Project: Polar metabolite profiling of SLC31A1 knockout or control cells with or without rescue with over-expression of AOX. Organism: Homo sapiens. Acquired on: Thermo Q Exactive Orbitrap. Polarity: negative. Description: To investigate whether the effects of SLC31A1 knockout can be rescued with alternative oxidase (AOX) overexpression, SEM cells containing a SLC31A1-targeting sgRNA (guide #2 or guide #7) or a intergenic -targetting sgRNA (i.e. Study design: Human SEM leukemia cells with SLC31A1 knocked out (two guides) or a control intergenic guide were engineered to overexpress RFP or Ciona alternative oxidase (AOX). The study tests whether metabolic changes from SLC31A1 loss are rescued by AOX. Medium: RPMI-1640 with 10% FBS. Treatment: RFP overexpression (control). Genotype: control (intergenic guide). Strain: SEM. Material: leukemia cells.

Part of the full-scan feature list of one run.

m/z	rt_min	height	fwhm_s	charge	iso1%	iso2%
227.005	4.53	1.6e7	101	-	-	-
138.989	4.54	5.7e6	7	-	-	-
156.001	4.54	1.9e6	6	-	-	-
198.990	4.56	1.2e7	108	-	-	-
172.023	4.56	9.1e6	104	-	-	-
258.977	4.56	9.0e6	12	-	-	-
230.982	4.56	8.1e6	83	-	-	-
395.173	4.56	3.9e6	3	-	-	-
184.023	4.56	2.5e6	18	-	-	-
243.985	4.56	2.5e6	6	-	-	-
173.007	4.56	2.0e6	12	-	-	-
108.004	4.56	1.8e6	12	-	-	-
394.924	4.58	1.2e7	43	-	-	-
394.896	4.58	4.0e6	8	-	-	-
257.945	4.58	3.8e6	23	-	-	-
277.991	4.58	3.5e6	12	-	-	-
244.974	4.59	7.8e6	102	-	-	-
258.093	4.59	6.6e6	7	-	-	-
87.996	4.59	4.0e6	6	-	-	-
154.996	4.59	3.4e6	18	-	-	-
200.984	4.59	2.6e6	4	-	-	-
394.748	4.61	2.7e6	9	-	-	-
245.982	4.61	8.1e6	96	-	-	-
88.107	4.61	1.8e6	12	-	-	-
234.970	4.61	1.7e6	7	-	-	-
351.979	4.64	2.2e7	107	-	-	-
257.993	4.64	1.4e7	6	-	-	-
275.973	4.64	6.4e6	98	-	-	-
87.884	4.64	4.8e6	80	-	-	-
258.097	4.64	3.5e6	7	-	-	-
257.937	4.64	2.6e6	11	-	-	-
258.018	4.65	3.9e6	42	-	-	-
394.931	4.66	6.4e6	22	-	-	-
171.015	4.66	5.9e6	99	-	-	-
394.758	4.66	4.8e6	3	-	-	-
395.184	4.66	2.7e6	7	-	-	-
257.954	4.68	1.0e7	18	-	-	-
306.957	4.68	2.3e6	12	-	-	-
242.982	4.68	1.8e7	102	-	-	-
257.963	4.68	6.6e6	10	-	-	-
306.967	4.68	4.7e6	10	-	-	-
321.985	4.68	3.3e6	12	-	-	-
395.049	4.70	2.0e6	6	-	-	-
395.914	4.70	1.8e6	7	-	-	-
258.091	4.71	6.5e6	9	-	-	-
258.026	4.71	2.1e6	17	-	-	-
156.996	4.71	1.9e6	10	-	-	-
261.213	4.73	3.2e6	105	-	-	-
122.991	4.73	5.6e7	12	-	-	-
257.996	4.73	1.6e7	12	-	-	-
301.012	4.73	7.0e6	101	-	-	-
162.002	4.73	5.8e6	102	-	-	-
106.996	4.73	5.0e6	13	-	-	-
198.002	4.73	4.0e6	59	-	-	-
395.173	4.73	3.7e6	4	-	-	-
178.987	4.73	1.8e6	7	-	-	-
169.992	4.76	1.2e8	111	-	-	-
273.977	4.76	5.4e7	107	-	-	-
153.993	4.76	9.4e6	10	-	-	-
185.969	4.76	5.7e6	94	-	-	-
202.987	4.76	3.0e6	73	-	-	-
189.992	4.76	2.6e6	49	-	-	-
154.985	4.78	1.1e7	111	-	-	-
225.997	4.78	2.9e6	17	-	-	-
153.989	4.78	2.5e6	6	-	-	-
140.990	4.78	2.0e6	7	-	-	-
230.995	4.78	1.9e6	6	-	-	-
395.036	4.80	4.0e6	19	-	-	-
123.999	4.81	9.6e6	42	-	-	-
305.970	4.81	4.8e6	71	-	-	-
795.940	4.81	2.2e6	7	-	-	-
243.985	4.81	1.8e6	9	-	-	-
110.991	4.83	3.3e7	16	-	-	-
155.993	4.83	1.9e7	99	-	-	-
153.993	4.83	1.0e7	9	-	-	-
171.988	4.83	6.3e6	99	-	-	-
175.010	4.83	5.5e6	88	-	-	-
394.754	4.83	4.9e6	4	-	-	-
258.088	4.83	4.1e6	4	-	-	-
234.985	4.83	2.1e6	19	-	-	-
108.003	4.83	1.7e6	27	-	-	-
306.957	4.85	2.7e6	13	-	-	-
257.937	4.85	1.9e6	12	-	-	-
307.989	4.86	7.3e7	104	-	-	-
87.885	4.86	1.6e7	59	-	-	-
794.940	4.86	8.8e6	59	-	-	-
168.984	4.86	6.4e6	110	-	-	-
98.743	4.86	4.6e6	108	-	-	-
229.959	4.86	4.4e6	45	-	-	-
307.003	4.86	4.2e6	9	-	-	-
138.991	4.86	2.9e6	6	-	-	-
189.979	4.86	1.9e6	62	-	-	-
260.993	4.88	3.4e7	102	1	17	-
394.945	4.88	1.7e7	95	-	-	-
257.970	4.88	1.3e7	12	-	-	-
217.987	4.88	7.6e6	94	-	-	-
216.979	4.88	7.2e6	107	-	-	-
138.989	4.88	4.7e6	10	-	-	-
154.996	4.88	3.8e6	21	-	-	-
198.002	4.88	3.0e6	12	-	-	-
258.010	4.90	8.9e6	9	-	-	-
352.971	4.91	1.4e7	105	1	12	-
94.996	4.91	5.2e6	36	-	-	-
124.987	4.91	3.4e6	61	-	-	-
790.943	4.93	3.4e8	65	1	35	23
258.000	4.93	8.2e6	12	-	-	-
395.000	4.93	6.0e6	6	-	-	-
257.873	4.93	5.9e6	6	-	-	-
87.997	4.93	5.0e6	15	-	-	-
394.759	4.93	4.1e6	5	-	-	-
307.003	4.93	3.6e6	7	-	-	-
139.023	4.93	2.2e6	61	-	-	-
112.987	4.93	2.2e6	15	-	-	-
106.996	4.96	5.2e6	6	-	-	-
277.995	4.96	5.2e6	38	-	-	-
234.970	4.96	2.3e6	9	-	-	-
212.018	4.96	2.1e6	21	-	-	-
88.107	4.96	1.9e6	27	-	-	-
394.966	4.98	2.3e9	102	1	17	8
306.949	4.98	3.0e6	107	-	-	-
307.023	4.98	2.9e6	102	-	-	-
257.982	4.98	2.7e9	110	-	-	-
259.984	4.98	2.8e8	108	-	-	-
308.981	4.98	5.0e7	104	-	-	-
260.980	4.98	3.4e7	102	-	-	-
139.989	4.98	2.6e7	110	-	-	-
151.981	4.98	8.6e6	92	-	-	-
304.978	4.98	7.6e6	92	-	-	-
398.966	4.98	5.5e6	69	-	-	-
174.002	4.98	3.6e6	99	-	-	-
262.988	4.98	3.4e6	82	-	-	-
175.982	4.98	2.3e6	12	-	-	-
205.974	4.98	2.2e6	21	-	-	-
275.980	5.00	5.3e7	107	-	-	-
230.990	5.00	3.8e7	104	-	-	-
395.914	5.00	2.0e6	9	-	-	-
276.988	5.01	3.2e7	99	-	-	-
155.000	5.01	2.7e7	105	-	-	-
177.979	5.01	3.8e6	94	-	-	-
352.981	5.01	2.8e6	43	-	-	-
398.959	5.03	6.2e6	30	-	-	-
153.997	5.03	4.1e8	110	-	-	-
110.991	5.03	3.4e7	12	-	-	-
308.991	5.03	8.5e6	92	-	-	-
204.979	5.03	6.1e6	98	-	-	-
235.978	5.03	2.0e6	3	-	-	-
176.984	5.03	2.0e6	6	-	-	-
169.995	5.03	1.8e6	10	-	-	-
306.986	5.05	5.6e8	104	-	-	-
258.010	5.05	9.2e6	15	-	-	-
303.975	5.06	4.6e7	108	-	-	-
397.964	5.06	3.1e7	95	-	-	-
233.982	5.06	1.5e7	101	-	-	-
138.989	5.06	4.8e6	25	-	-	-
395.036	5.07	4.0e6	10	-	-	-
395.181	5.08	4.0e6	4	-	-	-
188.984	5.08	1.9e6	27	-	-	-
123.986	5.10	3.3e6	56	-	-	-
184.023	5.10	2.5e6	34	-	-	-
261.980	5.12	2.3e7	102	-	-	-
138.020	5.13	3.1e7	107	-	-	-
257.996	5.13	1.7e7	12	-	-	-
153.993	5.13	8.0e6	13	-	-	-
261.974	5.13	4.4e6	7	-	-	-
138.991	5.13	2.8e6	10	-	-	-
258.092	5.15	5.7e6	9	-	-	-
200.013	5.15	2.5e6	40	-	-	-
154.003	5.15	2.5e6	9	-	-	-
257.865	5.15	2.1e6	9	-	-	-
229.016	5.18	3.2e6	31	-	-	-
363.997	5.18	3.0e6	15	-	-	-
758.971	5.20	5.2e6	18	-	-	-
175.486	5.20	2.2e6	12	-	-	-
198.002	5.20	2.2e6	16	-	-	-
138.991	5.20	2.0e6	7	-	-	-
140.990	5.20	1.9e6	12	-	-	-
759.974	5.23	2.4e6	7	-	-	-
154.996	5.23	2.3e6	9	-	-	-
197.977	5.23	1.9e6	7	-	-	-
228.013	5.25	2.6e7	21	-	-	-
198.015	5.25	6.2e6	21	-	-	-
245.015	5.25	3.3e6	15	-	-	-
258.019	5.27	1.8e6	16	-	-	-
257.874	5.28	2.6e6	6	-	-	-
275.013	5.30	1.6e7	24	1	12	-
362.993	5.30	1.4e7	21	-	-	-
269.039	5.30	8.1e6	15	1	16	-
272.002	5.30	6.2e6	21	-	-	-
80.965	5.30	2.7e6	21	-	-	-
257.867	5.30	1.8e6	5	-	-	-
94.981	5.33	2.3e6	28	-	-	-
394.897	5.37	1.9e6	12	-	-	-
151.981	5.38	2.9e6	46	-	-	-
258.000	5.40	2.7e6	18	-	-	-
395.020	5.42	4.3e6	10	-	-	-
138.020	5.43	1.8e7	30	-	-	-
394.931	5.48	2.6e6	76	-	-	-
398.959	5.48	2.0e6	19	-	-	-
110.991	5.55	7.7e6	37	-	-	-
122.991	5.57	1.6e7	12	-	-	-
394.993	5.57	4.7e6	71	-	-	-
395.000	5.57	2.5e6	18	-	-	-
177.041	5.62	3.8e6	18	-	-	-
153.993	5.65	2.8e6	9	-	-	-
130.087	5.72	4.3e6	41	-	-	-
233.031	5.72	3.0e6	34	-	-	-
129.019	5.75	8.4e6	28	-	-	-
191.020	5.75	2.5e6	38	-	-	-
147.030	5.75	2.5e6	44	-	-	-
190.036	5.75	2.2e6	33	-	-	-
153.993	5.77	2.5e6	9	-	-	-
139.989	5.80	4.4e6	10	-	-	-
153.992	5.80	2.5e6	13	-	-	-
99.009	5.82	3.5e6	36	-	-	-
111.009	5.82	2.7e6	34	-	-	-
89.024	5.87	9.0e6	55	-	-	-
142.999	5.87	3.9e6	36	-	-	-
395.020	5.94	3.7e6	12	1	16	-
395.000	5.97	1.8e6	16	-	-	-
426.938	6.07	1.2e7	62	1	15	15
394.987	6.07	2.5e6	9	-	-	-
122.991	6.14	6.7e6	10	-	-	-
89.024	6.19	6.7e6	27	-	-	-
394.956	6.24	8.8e6	6	-	-	-
138.002	6.24	2.6e6	134	-	-	-
122.991	6.37	6.5e6	7	-	-	-
87.885	6.42	3.1e6	79	-	-	-
364.992	6.79	5.4e7	15	1	14	8
173.009	6.79	6.3e6	85	-	-	-
128.035	6.82	2.0e7	15	1	6	-
119.035	6.84	1.7e7	16	1	4	1
75.009	6.84	1.6e7	7	1	2	-
89.024	6.84	1.0e7	7	-	-	-
586.994	6.84	2.3e6	9	1	27	12
99.009	6.89	2.1e6	6	-	-	-
383.048	6.91	5.3e6	13	1	13	-
129.019	6.92	1.6e7	28	-	-	-
391.033	6.92	5.3e6	11	1	14	3
115.004	6.92	4.6e6	6	-	-	-
191.020	6.94	2.4e7	21	-	-	-
333.019	6.94	2.7e6	14	-	-	-
274.000	6.98	3.3e6	16	1	14	-
89.024	6.99	9.0e6	7	-	-	-
303.036	6.99	1.8e6	41	-	-	-
105.019	7.01	2.2e6	6	-	-	-
461.075	7.06	1.9e6	22	1	20	-
114.056	7.06	5.0e6	16	-	-	-
181.992	7.06	4.0e6	134	-	-	-
261.062	7.11	3.5e7	23	1	11	2
367.007	7.11	2.7e6	60	-	-	-
171.030	7.14	8.3e6	25	-	-	-
105.019	7.19	3.3e7	6	1	3	-
219.032	7.26	3.9e6	18	1	6	-
323.063	7.46	3.2e6	31	-	-	-
147.030	7.46	2.5e6	68	1	6	-
94.981	7.51	4.3e6	42	-	-	-
103.004	7.59	6.9e6	8	-	-	-
363.038	7.64	2.1e6	15	-	-	-
130.015	7.67	5.5e6	27	-	-	-
135.030	7.67	5.2e6	14	-	-	-
103.004	7.69	1.5e7	6	-	-	-
190.036	7.69	5.6e6	33	-	-	-
131.035	7.69	3.2e6	12	1	5	-
142.999	7.69	1.9e6	6	-	-	-
88.004	7.72	2.2e6	27	-	-	-
226.997	7.74	4.1e6	25	-	-	-
277.038	7.74	2.2e6	15	-	-	-
173.009	7.77	7.5e6	36	-	-	-
142.999	7.77	2.6e6	5	-	-	-
145.014	7.79	2.0e6	11	-	-	-
335.043	7.81	4.1e7	12	1	10	2
334.047	7.81	9.9e6	12	-	-	-
355.053	7.81	2.4e6	23	-	-	-
367.070	7.81	2.3e6	8	1	12	-
103.004	7.84	7.2e7	4	-	-	-
136.033	7.84	2.0e6	5	-	-	-
369.014	7.84	1.9e6	9	-	-	-
164.028	7.87	1.5e7	15	-	-	-
195.051	7.87	1.3e7	15	-	-	-
327.058	7.87	1.1e7	10	1	12	3
337.059	7.87	6.6e6	7	-	-	-
104.007	7.87	2.2e6	12	-	-	-
349.040	7.87	2.2e6	12	-	-	-
163.025	7.89	2.6e8	15	-	-	-
307.048	7.89	2.6e7	10	1	9	2
306.052	7.89	7.1e6	10	-	-	-
165.029	7.89	3.1e6	15	-	-	-
165.041	7.94	9.2e7	12	1	5	-
75.009	7.94	6.3e6	10	-	-	-
89.024	7.94	3.3e6	27	-	-	-
299.062	7.94	2.6e6	7	-	-	-
271.067	7.94	2.5e6	6	-	-	-
308.067	7.94	2.1e6	9	-	-	-
309.064	7.96	7.0e6	9	1	13	-
135.030	7.97	6.1e8	10	1	5	1
279.053	7.97	4.4e7	7	1	9	-
278.057	7.97	1.1e7	7	-	-	-
117.019	7.97	3.0e6	10	-	-	-
177.041	7.97	1.8e6	16	-	-	-
71.014	7.99	3.0e6	7	-	-	-
245.043	7.99	3.0e6	8	1	10	-
309.047	8.01	1.1e7	13	1	10	-
281.052	8.02	9.9e6	7	1	10	-
145.007	8.02	3.1e6	12	-	-	-
208.986	8.02	1.9e6	85	-	-	-
96.970	8.04	6.5e6	15	-	-	-
145.061	8.04	2.9e6	14	-	-	-
144.007	8.04	2.0e6	21	-	-	-
291.036	8.07	1.2e7	10	1	11	-
145.019	8.07	5.2e6	15	-	-	-
145.022	8.07	2.8e6	12	-	-	-
363.038	8.07	2.2e6	15	-	-	-
337.042	8.09	5.6e6	10	1	13	4
145.014	8.09	9.0e8	14	1	6	-
115.004	8.09	2.3e7	14	1	5	-
191.020	8.09	1.7e7	17	-	-	-
180.991	8.09	9.2e6	11	-	-	-
87.009	8.09	6.9e6	11	-	-	-
142.999	8.09	5.3e6	27	1	6	-
182.988	8.09	3.2e6	11	-	-	-
129.019	8.12	1.2e7	11	1	6	-
71.014	8.12	4.6e6	8	-	-	-
99.009	8.12	2.7e6	26	-	-	-
144.968	8.12	2.7e6	11	-	-	-
179.056	8.12	1.9e6	17	-	-	-
147.019	8.14	9.1e6	15	-	-	-
145.008	8.14	6.6e6	12	-	-	-
145.020	8.14	5.5e6	15	-	-	-
145.063	8.14	1.9e6	6	-	-	-
289.038	8.14	1.7e6	15	-	-	-
98.967	8.17	2.6e6	53	-	-	-
231.051	8.24	3.6e6	13	-	-	-
161.009	8.27	2.1e6	30	-	-	-
138.020	8.34	5.6e6	30	-	-	-
87.009	8.37	3.3e6	9	-	-	-
391.089	8.40	2.0e6	15	1	15	-
142.999	8.45	2.5e6	6	-	-	-
96.970	8.47	5.2e6	8	-	-	-
75.009	8.47	1.9e6	16	-	-	-
99.009	8.47	1.9e6	12	-	-	-
308.068	8.47	1.7e6	13	-	-	-
165.041	8.50	1.8e8	15	1	6	1
339.075	8.52	2.3e7	10	1	11	-
309.064	8.52	7.5e6	15	-	-	-
129.019	8.52	6.6e6	43	-	-	-
338.078	8.52	5.2e6	10	-	-	-
115.004	8.52	4.7e6	4	-	-	-
337.059	8.52	4.4e6	16	1	10	-
335.063	8.52	3.2e6	13	-	-	-
311.062	8.52	3.2e6	13	1	11	-
96.970	8.57	4.7e6	6	-	-	-
130.051	8.57	2.0e6	16	-	-	-
265.057	8.59	3.7e6	15	-	-	-
365.054	8.61	1.9e6	15	-	-	-
245.031	8.62	2.6e6	19	-	-	-
101.024	8.64	2.9e6	62	-	-	-
349.059	8.69	3.3e6	6	-	-	-
339.058	8.69	2.8e6	34	-	-	-
71.014	8.69	1.8e6	4	-	-	-
341.073	8.71	1.9e6	16	1	19	-
175.014	8.74	6.3e6	12	-	-	-
175.016	8.77	1.8e7	12	-	-	-
124.007	8.77	1.5e7	13	-	-	-
175.012	8.77	3.8e6	10	-	-	-
358.047	8.77	3.4e6	30	-	-	-
300.040	8.79	4.9e6	12	-	-	-
175.009	8.79	2.5e6	10	-	-	-
175.033	8.82	1.7e7	18	-	-	-
174.964	8.82	7.4e6	27	-	-	-
351.058	8.84	6.3e7	19	-	-	-
87.009	8.84	1.6e7	19	-	-	-
174.017	8.84	4.7e6	27	-	-	-
175.025	8.87	2.6e9	24	1	7	-
394.966	8.87	1.5e7	3	1	18	6
359.043	8.87	1.3e7	34	-	-	-
113.024	8.87	5.3e6	27	-	-	-
373.040	8.87	4.8e6	26	1	20	-
142.999	8.87	4.1e6	43	-	-	-
257.982	8.87	3.2e6	4	-	-	-
306.986	8.87	2.4e6	3	1	19	21
211.002	8.87	2.4e6	21	-	-	-
177.029	8.89	3.1e7	24	1	8	-
352.061	8.89	8.9e6	19	-	-	-
346.057	8.89	5.9e6	11	1	13	-
522.088	8.89	4.8e6	11	-	-	-
112.988	8.89	3.3e6	18	-	-	-
115.004	8.92	5.7e7	25	1	5	-
145.062	8.92	4.0e6	6	-	-	-
99.009	8.94	3.6e6	47	-	-	-
127.004	8.97	7.7e6	16	-	-	-
409.100	8.97	4.7e6	37	-	-	-
331.072	8.97	4.4e6	66	-	-	-
85.030	8.97	2.1e6	33	-	-	-
145.014	8.99	1.4e7	6	-	-	-
323.063	9.01	2.9e6	33	-	-	-
174.959	9.01	2.0e6	7	-	-	-
175.034	9.06	1.0e7	24	-	-	-
111.009	9.06	4.7e6	43	-	-	-
195.051	9.06	2.3e6	10	-	-	-
391.089	9.06	2.3e6	25	-	-	-
